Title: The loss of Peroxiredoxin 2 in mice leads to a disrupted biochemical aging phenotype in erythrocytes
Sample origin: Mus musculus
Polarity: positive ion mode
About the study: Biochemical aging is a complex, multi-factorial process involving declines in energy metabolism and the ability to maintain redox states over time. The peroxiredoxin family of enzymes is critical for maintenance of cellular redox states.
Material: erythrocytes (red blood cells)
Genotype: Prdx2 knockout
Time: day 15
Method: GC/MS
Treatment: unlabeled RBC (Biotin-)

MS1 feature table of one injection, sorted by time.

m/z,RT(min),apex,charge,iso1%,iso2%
96.1,4.12,9.2e4,-,-,-
65.1,4.12,6.7e4,-,-,-
68.3,4.12,6.5e4,-,-,-
296.1,4.15,9.1e4,-,-,-
190.3,4.15,7.8e4,-,-,-
295.2,4.16,2.0e5,-,-,-
206.2,4.16,1.5e5,-,-,-
191.1,4.16,1.5e5,-,-,-
131.2,4.16,7.9e4,-,-,-
193.2,4.17,1.2e5,-,-,-
55.1,4.20,7.1e4,-,-,-
318.2,4.20,1.9e5,1,35,6
225.2,4.20,1.2e5,-,-,-
105.1,4.20,6.7e4,-,-,-
133.1,4.21,1.1e5,-,-,-
173.2,4.22,1.4e5,-,-,-
116.1,4.22,1.1e5,-,-,-
174.2,4.22,6.8e4,-,-,-
131.1,4.22,2.2e5,-,-,-
130.5,4.22,9.5e4,-,-,-
100.1,4.22,9.3e4,-,-,-
57.1,4.22,7.6e4,-,-,-
66.2,4.22,6.9e4,-,-,-
282.3,4.22,6.4e4,-,-,-
71.2,4.23,1.1e5,-,-,-
228.9,4.23,7.8e4,-,-,-
70.0,4.23,7.6e4,-,-,-
85.1,4.23,6.9e4,-,-,-
221.1,4.23,6.9e4,-,-,-
83.9,4.23,6.6e4,-,-,-
172.1,4.24,1.3e5,-,-,-
169.7,4.24,8.2e4,-,-,-
187.5,4.24,6.8e4,-,-,-
146.2,4.24,9.6e4,-,-,-
117.1,4.25,6.5e4,-,-,-
68.5,4.25,8.2e4,-,-,-
71.2,4.26,6.3e4,-,-,-
170.2,4.30,6.3e4,-,-,-
57.1,4.30,1.2e5,-,-,-
206.7,4.31,2.9e5,-,-,-
279.1,4.31,6.9e4,-,-,-
295.2,4.32,1.7e5,1,28,-
206.2,4.32,1.3e5,-,-,-
132.7,4.32,9.7e4,-,-,-
205.4,4.32,7.6e4,-,-,-
84.1,4.32,6.4e4,-,-,-
173.7,4.33,1.2e5,-,-,-
170.0,4.33,7.3e4,-,-,-
173.1,4.34,1.3e5,-,-,-
100.1,4.34,1.6e5,-,-,-
172.7,4.34,8.2e4,-,-,-
86.1,4.35,1.0e5,-,-,-
68.5,4.35,6.5e4,-,-,-
267.3,4.36,7.7e4,-,-,-
65.4,4.36,1.8e5,-,-,-
89.1,4.36,1.7e5,-,-,-
203.2,4.36,1.7e5,-,-,-
120.1,4.36,1.3e5,-,-,-
175.1,4.36,1.1e5,-,-,-
187.5,4.36,1.0e5,-,-,-
94.0,4.36,1.0e5,-,-,-
113.0,4.36,8.5e4,-,-,-
151.1,4.36,8.3e4,-,-,-
104.0,4.36,7.6e4,-,-,-
53.2,4.36,7.1e4,-,-,-
102.1,4.37,3.0e5,-,-,-
103.0,4.37,3.0e5,-,-,-
70.1,4.37,2.9e5,-,-,-
188.2,4.37,2.9e5,-,-,-
144.1,4.37,2.8e5,-,-,-
57.0,4.37,2.4e5,-,-,-
129.0,4.37,2.3e5,-,-,-
56.1,4.37,1.8e5,-,-,-
60.1,4.37,1.7e5,-,-,-
114.0,4.37,1.6e5,-,-,-
143.1,4.37,1.4e5,-,-,-
51.0,4.37,1.1e5,-,-,-
174.8,4.37,9.8e4,-,-,-
105.1,4.37,8.5e4,-,-,-
142.4,4.37,7.4e4,-,-,-
96.2,4.40,7.0e4,-,-,-
119.6,4.42,1.1e5,-,-,-
205.1,4.42,8.5e4,-,-,-
265.3,4.42,7.7e4,-,-,-
223.2,4.42,6.5e4,1,18,-
222.2,4.43,1.7e5,-,-,-
103.0,4.43,1.4e5,-,-,-
220.3,4.43,6.5e4,-,-,-
205.9,4.43,6.7e4,-,-,-
146.1,4.47,3.1e5,-,-,-
76.1,4.47,3.1e5,-,-,-
104.1,4.47,2.5e5,-,-,-
194.2,4.47,2.4e5,1,21,-
145.3,4.47,2.3e5,-,-,-
71.0,4.47,2.2e5,-,-,-
70.1,4.47,1.8e5,-,-,-
133.1,4.47,1.7e5,-,-,-
86.0,4.47,1.6e5,-,-,-
177.1,4.47,1.6e5,-,-,-
218.1,4.47,1.3e5,-,-,-
